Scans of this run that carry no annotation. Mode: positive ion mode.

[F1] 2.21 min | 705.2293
| m/z | rel. int. |
|---|---|
| 705.2296 | 100 |
| 664.3857 | 7 |
| 664.3578 | 1 |
| 653.4312 | 1 |
| 627.1500 | 1 |
| 546.3301 | 1 |
| 511.1981 | 78 |
| 466.9915 | 1 |
| 455.1351 | 16 |
| 448.9954 | 37 |
| 448.7790 | 1 |
| 406.9584 | 1 |
| 217.0179 | 22 |

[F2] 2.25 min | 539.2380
| m/z | rel. int. |
|---|---|
| 539.2413 | 100 |
| 530.2938 | 1 |
| 503.3126 | 2 |
| 503.2766 | 4 |
| 503.2589 | 5 |
| 498.2130 | 2 |
| 480.9597 | 1 |
| 479.1624 | 2 |
| 460.2184 | 1 |
| 457.1904 | 2 |
| 442.9871 | 1 |
| 442.2136 | 12 |
| 441.2075 | 2 |
| 438.2068 | 8 |
| 345.2568 | 1 |
| 345.2345 | 2 |
| 345.2093 | 19 |
| 250.9958 | 1 |
| 232.9810 | 9 |
| 184.0722 | 8 |
| 146.8755 | 1 |
| 125.0027 | 1 |

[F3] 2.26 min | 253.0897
| m/z | rel. int. |
|---|---|
| 253.0908 | 8 |
| 195.0369 | 100 |
| 152.9895 | 4 |
| 134.9797 | 6 |
| 116.9687 | 73 |
| 114.9527 | 3 |
| 88.9382 | 2 |
| 59.0642 | 42 |

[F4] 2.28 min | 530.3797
| m/z | rel. int. |
|---|---|
| 530.3744 | 82 |
| 507.2294 | 2 |
| 489.2236 | 100 |
| 471.3016 | 33 |
| 429.1384 | 3 |
| 427.2816 | 2 |
| 347.3092 | 2 |
| 341.3035 | 4 |
| 295.2008 | 2 |
| 250.9988 | 4 |
| 232.9834 | 30 |
| 148.8881 | 2 |
| 104.1072 | 2 |

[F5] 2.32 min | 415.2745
| m/z | rel. int. |
|---|---|
| 415.2741 | 5 |
| 374.2206 | 1 |
| 373.2272 | 2 |
| 355.2497 | 10 |
| 355.2221 | 10 |
| 355.1156 | 1 |
| 313.2086 | 9 |
| 303.1042 | 1 |
| 303.0839 | 2 |
| 301.1454 | 1 |
| 295.1949 | 100 |
| 116.9664 | 2 |

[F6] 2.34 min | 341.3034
| m/z | rel. int. |
|---|---|
| 341.3071 | 100 |
| 295.2288 | 27 |
| 240.1647 | 62 |
| 229.0390 | 36 |
| 228.0937 | 72 |
| 95.0866 | 23 |
| 81.0688 | 7 |

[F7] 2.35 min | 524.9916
| m/z | rel. int. |
|---|---|
| 522.7344 | 2 |
| 522.7112 | 3 |
| 507.3663 | 6 |
| 506.3621 | 45 |
| 447.2817 | 4 |
| 341.3057 | 7 |
| 258.1111 | 4 |
| 185.0768 | 2 |
| 184.0735 | 100 |
| 166.0637 | 4 |
| 125.0003 | 10 |
| 104.1070 | 23 |
| 86.0981 | 5 |

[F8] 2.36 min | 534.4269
| m/z | rel. int. |
|---|---|
| 280.2393 | 62 |
| 184.0765 | 100 |
| 124.9980 | 62 |
| 104.1078 | 28 |
| 59.0631 | 14 |

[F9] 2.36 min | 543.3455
| m/z | rel. int. |
|---|---|
| 543.3452 | 100 |
| 541.6454 | 1 |
| 541.6132 | 1 |
| 513.8090 | 4 |
| 506.3612 | 16 |
| 506.2878 | 3 |
| 504.8010 | 1 |
| 503.2438 | 1 |
| 459.2175 | 5 |
| 447.2801 | 1 |
| 447.2146 | 1 |
| 376.0229 | 1 |
| 373.1987 | 1 |
| 346.9614 | 1 |
| 346.0134 | 1 |
| 341.3059 | 3 |
| 323.2279 | 1 |
| 316.9507 | 2 |
| 260.9262 | 1 |
| 240.1008 | 1 |
| 236.9842 | 1 |
| 184.0733 | 1 |
| 181.0282 | 1 |
| 162.9452 | 1 |
| 104.1080 | 10 |
| 86.0987 | 1 |

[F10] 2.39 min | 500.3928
| m/z | rel. int. |
|---|---|
| 500.3908 | 50 |
| 325.3126 | 100 |
| 269.2436 | 23 |
| 255.2278 | 41 |
| 199.1683 | 12 |
| 195.1771 | 12 |
| 176.0910 | 11 |
| 157.1222 | 7 |
| 153.1267 | 28 |
| 139.1061 | 13 |
| 135.1189 | 7 |
| 129.0896 | 13 |
| 99.1201 | 3 |
| 97.0699 | 11 |
| 85.1091 | 5 |
| 71.0860 | 2 |
| 59.0636 | 4 |

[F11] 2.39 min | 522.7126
| m/z | rel. int. |
|---|---|
| 506.3793 | 9 |
| 504.3395 | 100 |
| 500.7982 | 36 |
| 491.7906 | 70 |
| 477.2348 | 37 |
| 459.2115 | 36 |
| 184.0804 | 20 |
| 184.0709 | 57 |
| 104.1051 | 13 |

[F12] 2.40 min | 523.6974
| m/z | rel. int. |
|---|---|
| 506.3610 | 72 |
| 447.2938 | 2 |
| 403.2109 | 14 |
| 341.3052 | 17 |
| 258.1140 | 11 |
| 184.0957 | 10 |
| 184.0732 | 100 |
| 125.0019 | 2 |
| 104.1068 | 13 |

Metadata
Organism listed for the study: Homo sapiens/Rattus norvegicus
Method: QTOF positive mode
Data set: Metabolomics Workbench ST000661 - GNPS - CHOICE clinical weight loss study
